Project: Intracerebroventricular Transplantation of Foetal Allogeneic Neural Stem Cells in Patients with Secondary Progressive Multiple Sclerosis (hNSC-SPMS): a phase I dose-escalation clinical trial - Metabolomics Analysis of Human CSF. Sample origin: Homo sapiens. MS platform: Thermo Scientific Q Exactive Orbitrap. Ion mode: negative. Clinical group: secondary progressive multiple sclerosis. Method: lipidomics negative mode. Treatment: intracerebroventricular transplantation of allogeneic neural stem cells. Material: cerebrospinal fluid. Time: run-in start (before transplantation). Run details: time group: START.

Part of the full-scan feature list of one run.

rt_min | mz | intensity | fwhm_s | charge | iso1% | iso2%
0.36 | 403.000 | 2.1e5 | 8 | - | - | -
0.36 | 567.007 | 1.9e5 | 7 | - | - | -
0.36 | 373.011 | 1.8e5 | 9 | - | - | -
0.36 | 856.916 | 1.8e5 | 5 | - | - | -
0.36 | 624.966 | 1.7e5 | 5 | - | - | -
0.36 | 282.893 | 1.7e5 | 11 | - | - | -
0.36 | 648.927 | 1.7e5 | 6 | - | - | -
0.36 | 484.894 | 1.7e5 | 8 | - | - | -
0.36 | 778.993 | 1.6e5 | 5 | - | - | -
0.36 | 855.001 | 1.5e5 | 5 | - | - | -
0.36 | 656.915 | 1.5e5 | 5 | - | - | -
0.36 | 936.922 | 1.4e5 | 5 | - | - | -
0.36 | 650.898 | 1.4e5 | 7 | - | - | -
0.36 | 542.962 | 1.4e5 | 7 | - | - | -
0.36 | 820.922 | 1.4e5 | 4 | - | - | -
0.36 | 649.010 | 1.4e5 | 5 | - | - | -
0.36 | 879.046 | 1.3e5 | 4 | - | - | -
0.36 | 960.965 | 1.3e5 | 4 | - | - | -
0.36 | 714.874 | 1.3e5 | 5 | - | - | -
0.36 | 880.962 | 1.3e5 | 4 | - | - | -
0.38 | 410.988 | 1.8e6 | 8 | 1 | 11 | -
0.38 | 328.985 | 1.2e6 | 8 | 1 | 8 | -
0.38 | 739.001 | 6.5e5 | 6 | 1 | 20 | -
0.38 | 532.983 | 4.2e5 | 7 | - | - | -
0.38 | 614.987 | 4.0e5 | 7 | - | - | -
0.38 | 821.004 | 3.7e5 | 6 | - | - | -
0.38 | 450.980 | 3.2e5 | 7 | - | - | -
0.38 | 696.990 | 2.9e5 | 6 | 1 | 20 | -
0.38 | 222.937 | 2.6e5 | 8 | - | - | -
0.38 | 225.007 | 2.2e5 | 15 | - | - | -
0.38 | 306.937 | 1.8e5 | 8 | - | - | -
0.38 | 590.968 | 1.7e5 | 6 | - | - | -
0.38 | 680.959 | 1.6e5 | 5 | - | - | -
0.38 | 672.972 | 1.6e5 | 5 | - | - | -
0.38 | 566.923 | 1.5e5 | 7 | - | - | -
0.38 | 598.955 | 1.3e5 | 6 | - | - | -
0.38 | 730.931 | 1.3e5 | 4 | - | - | -
0.41 | 246.981 | 7.8e5 | 9 | - | - | -
0.41 | 368.977 | 2.7e5 | 7 | - | - | -
0.41 | 286.974 | 1.8e5 | 7 | - | - | -
0.41 | 508.965 | 1.5e5 | 6 | - | - | -
0.42 | 261.099 | 4.6e5 | 15 | - | - | -
0.42 | 227.041 | 1.6e5 | 7 | - | - | -
0.44 | 242.176 | 1.3e5 | 5 | - | - | -
0.47 | 365.032 | 1.3e5 | 18 | - | - | -
0.51 | 283.029 | 2.0e5 | 26 | 1 | 17 | -
0.53 | 165.040 | 3.8e6 | 10 | 1 | 4 | 7
0.53 | 149.009 | 2.3e6 | 11 | 1 | 3 | 8
0.53 | 166.040 | 4.0e5 | 10 | - | - | -
0.54 | 150.008 | 2.5e5 | 11 | 1 | 6 | 4
0.54 | 241.039 | 2.2e5 | 10 | - | - | -
0.73 | 178.098 | 1.6e5 | 64 | - | - | -
1.11 | 222.679 | 3.2e5 | 3 | - | - | -
1.13 | 141.016 | 3.4e5 | 3 | - | - | -
1.13 | 223.376 | 5.0e5 | 4 | 1 | 15 | 11
1.13 | 239.445 | 1.6e5 | 3 | - | - | -
1.15 | 222.684 | 2.4e5 | 4 | - | - | -
1.34 | 223.375 | 4.1e5 | 2 | - | - | -
1.34 | 239.445 | 1.4e5 | 3 | - | - | -
1.37 | 223.375 | 3.5e5 | 5 | 1 | 18 | -
1.37 | 318.036 | 1.8e5 | 6 | - | - | -
1.38 | 317.037 | 8.7e5 | 6 | - | - | -
1.39 | 319.034 | 1.4e5 | 6 | - | - | -
1.42 | 299.044 | 2.8e5 | 9 | 1 | 14 | -
1.42 | 222.680 | 2.5e5 | 3 | - | - | -
1.42 | 297.047 | 1.9e6 | 16 | - | - | -
1.44 | 473.218 | 2.2e6 | 5 | 1 | 28 | 5
1.44 | 301.078 | 4.7e5 | 7 | - | - | -
1.45 | 300.080 | 6.3e5 | 6 | 1 | 11 | -
1.47 | 222.679 | 2.7e5 | 6 | - | - | -
1.47 | 321.050 | 2.7e5 | 5 | 1 | 28 | 26
1.47 | 223.028 | 1.5e8 | 6 | - | - | -
1.47 | 239.059 | 5.6e7 | 7 | - | - | -
1.47 | 224.028 | 2.5e7 | 6 | 1 | 7 | 5
1.47 | 225.025 | 1.6e7 | 6 | 1 | 2 | 3
1.47 | 240.059 | 7.3e6 | 7 | 1 | 9 | 6
1.47 | 241.056 | 5.8e6 | 7 | 1 | 2 | 3
1.47 | 235.974 | 6.6e5 | 109 | 1 | 9 | -
1.47 | 202.026 | 3.4e5 | 100 | 1 | 24 | 15
1.47 | 438.826 | 1.9e5 | 6 | - | - | -
1.47 | 314.078 | 1.6e5 | 8 | - | - | -
1.47 | 321.062 | 1.6e5 | 5 | 1 | 20 | -
1.48 | 203.023 | 4.2e5 | 112 | 1 | 13 | -
1.48 | 298.046 | 3.4e5 | 16 | - | - | -
1.48 | 236.971 | 1.9e5 | 105 | - | - | -
1.53 | 222.684 | 2.5e5 | 4 | - | - | -
1.55 | 223.373 | 1.3e5 | 3 | - | - | -
1.57 | 359.048 | 1.7e5 | 6 | 1 | 23 | -
1.60 | 225.007 | 3.4e5 | 23 | - | - | -
1.62 | 373.184 | 4.7e5 | 4 | 1 | 24 | 3
1.68 | 395.069 | 1.3e5 | 4 | 1 | 38 | 30
1.69 | 313.079 | 1.2e7 | 5 | 1 | 23 | 13
1.69 | 297.047 | 1.0e7 | 5 | - | - | -
1.69 | 298.047 | 2.2e6 | 4 | - | - | -
1.69 | 299.044 | 1.4e6 | 4 | - | - | -
1.69 | 300.043 | 1.9e5 | 5 | 1 | 11 | -
1.70 | 331.053 | 3.1e5 | 6 | 1 | 19 | 15
1.75 | 473.218 | 2.8e6 | 5 | 1 | 30 | 6
1.80 | 299.081 | 7.4e6 | 6 | - | - | -
1.80 | 300.080 | 1.1e6 | 5 | 1 | 10 | 5
1.80 | 301.078 | 7.3e5 | 6 | 1 | 8 | 3
1.80 | 285.065 | 2.7e5 | 6 | - | - | -
1.80 | 209.030 | 1.9e5 | 5 | - | - | -
1.80 | 381.071 | 1.6e5 | 5 | 1 | 29 | 25
1.80 | 167.019 | 3.3e5 | 6 | - | - | -
1.85 | 265.148 | 2.3e5 | 6 | 1 | 19 | -
1.90 | 297.153 | 1.7e5 | 12 | 1 | 22 | 6
1.90 | 301.006 | 1.5e5 | 12 | 1 | 18 | 12
1.92 | 359.048 | 2.6e5 | 8 | 1 | 21 | 14
1.93 | 371.066 | 1.2e6 | 11 | 1 | 25 | 16
1.94 | 373.184 | 6.3e5 | 5 | 1 | 23 | 5
1.97 | 165.261 | 1.7e5 | 3 | - | - | -
1.98 | 165.040 | 3.5e7 | 4 | 1 | 4 | 7
1.98 | 149.008 | 2.7e7 | 4 | 1 | 3 | 7
1.98 | 166.040 | 3.6e6 | 4 | 1 | 7 | 3
1.98 | 150.008 | 2.8e6 | 4 | 1 | 6 | 4
1.98 | 167.019 | 2.5e5 | 4 | - | - | -
1.98 | 339.200 | 2.5e5 | 5 | 1 | 21 | -
1.98 | 150.988 | 2.0e5 | 4 | - | - | -
1.98 | 164.818 | 1.9e5 | 2 | - | - | -
1.98 | 423.074 | 1.5e5 | 3 | 1 | 37 | 48
1.98 | 469.087 | 1.5e5 | 3 | 1 | 46 | -
1.98 | 247.044 | 1.3e5 | 3 | - | - | -
2.00 | 389.077 | 4.9e7 | 4 | 1 | 35 | 18
2.00 | 449.098 | 2.9e6 | 4 | 1 | 33 | 19
2.00 | 425.053 | 1.6e6 | 4 | 1 | 29 | 49
2.00 | 449.044 | 1.6e6 | 3 | 1 | 32 | 23
2.00 | 435.082 | 1.2e6 | 4 | 1 | 32 | 17
2.00 | 317.037 | 1.0e6 | 4 | - | - | -
2.00 | 671.100 | 8.0e5 | 3 | 1 | 61 | 48
2.00 | 599.060 | 7.9e5 | 3 | 1 | 54 | 37
2.00 | 393.069 | 4.9e5 | 4 | 1 | 18 | -
2.00 | 471.080 | 4.6e5 | 3 | 1 | 33 | 16
2.00 | 521.083 | 4.0e5 | 3 | 1 | 40 | 29
2.00 | 377.004 | 3.5e5 | 3 | 1 | 26 | -
2.00 | 318.036 | 2.1e5 | 4 | - | - | -
2.00 | 453.073 | 1.5e5 | 4 | - | - | -
2.00 | 226.987 | 1.4e5 | 3 | - | - | -
2.00 | 471.066 | 1.3e5 | 4 | 1 | 24 | 17
2.00 | 304.964 | 1.3e5 | 3 | - | - | -
2.00 | 135.047 | 1.3e5 | 3 | - | - | -
2.02 | 505.052 | 1.7e5 | 4 | 1 | 47 | 32
2.03 | 313.079 | 1.9e7 | 7 | 1 | 21 | 14
2.03 | 297.047 | 1.5e7 | 6 | - | - | -
2.03 | 298.047 | 3.0e6 | 6 | - | - | -
2.03 | 299.044 | 2.1e6 | 6 | - | - | -
2.03 | 315.058 | 3.8e5 | 7 | 1 | 22 | -
2.03 | 300.043 | 2.4e5 | 7 | 1 | 12 | -
2.04 | 311.169 | 5.2e5 | 11 | 1 | 19 | 5
2.04 | 205.159 | 2.7e5 | 4 | 1 | 13 | -
2.04 | 395.069 | 1.3e5 | 7 | 1 | 42 | 40
2.06 | 233.154 | 1.6e5 | 5 | 1 | 17 | -
2.10 | 357.189 | 2.4e5 | 3 | 1 | 21 | -
2.11 | 199.170 | 2.0e5 | 20 | - | - | -
2.11 | 554.346 | 1.8e5 | 4 | 1 | 30 | -
2.17 | 325.184 | 4.7e5 | 7 | - | - | -
2.19 | 403.092 | 5.1e6 | 3 | 1 | 29 | 17
2.19 | 361.260 | 3.4e5 | 3 | 1 | 26 | -
2.19 | 331.053 | 1.3e5 | 3 | - | - | -
2.22 | 223.028 | 1.9e8 | 4 | - | - | -
2.22 | 239.059 | 5.7e7 | 4 | - | - | -
2.22 | 224.028 | 3.0e7 | 3 | 1 | 8 | 5
2.22 | 225.025 | 2.1e7 | 4 | 1 | 2 | 3
2.22 | 240.058 | 7.1e6 | 4 | 1 | 10 | 6
2.22 | 241.056 | 5.7e6 | 4 | 1 | 3 | 3
2.22 | 373.045 | 4.5e6 | 29 | 1 | 30 | 18
2.22 | 223.375 | 1.0e6 | 4 | - | - | -
2.22 | 222.678 | 6.1e5 | 4 | - | - | -
2.22 | 321.050 | 5.0e5 | 3 | 1 | 36 | 29
2.22 | 497.093 | 4.4e5 | 6 | 1 | 39 | 65
2.22 | 222.685 | 3.3e5 | 4 | - | - | -
2.22 | 239.445 | 3.0e5 | 4 | - | - | -
2.22 | 438.825 | 2.5e5 | 4 | - | - | -
2.22 | 238.673 | 1.9e5 | 3 | - | - | -
2.22 | 283.086 | 1.8e5 | 5 | - | - | -
2.24 | 222.681 | 6.1e5 | 4 | - | - | -
2.24 | 223.378 | 2.9e5 | 4 | - | - | -
2.24 | 164.818 | 1.5e5 | 4 | - | - | -
2.26 | 433.317 | 1.7e5 | 13 | - | - | -
2.26 | 373.099 | 1.7e5 | 9 | 1 | 25 | 23
2.27 | 279.233 | 2.8e5 | 3 | 1 | 20 | -
2.29 | 387.098 | 5.7e5 | 4 | 1 | 28 | -
2.29 | 339.200 | 3.0e5 | 5 | 1 | 27 | 9
2.30 | 449.062 | 2.5e5 | 7 | - | - | -
2.30 | 508.086 | 1.5e5 | 4 | - | - | -
2.31 | 210.066 | 1.3e5 | 6 | - | - | -
2.32 | 150.988 | 3.2e5 | 11 | - | - | -
2.32 | 469.087 | 1.9e5 | 3 | 1 | 47 | -
2.32 | 247.044 | 1.8e5 | 4 | - | - | -
2.32 | 152.967 | 1.3e5 | 4 | - | - | -
2.32 | 247.031 | 1.3e5 | 5 | - | - | -
2.33 | 165.040 | 5.3e7 | 5 | 1 | 4 | 7
2.33 | 149.008 | 3.8e7 | 6 | 1 | 3 | 7
2.33 | 166.040 | 5.5e6 | 6 | 1 | 6 | 4
2.33 | 150.008 | 4.0e6 | 6 | 1 | 5 | 2
2.33 | 209.067 | 1.5e6 | 6 | 1 | 5 | 7
2.33 | 167.019 | 3.3e5 | 6 | - | - | -
2.33 | 165.261 | 1.8e5 | 5 | - | - | -
2.33 | 431.302 | 2.5e5 | 13 | - | - | -
2.33 | 141.016 | 2.2e5 | 10 | - | - | -
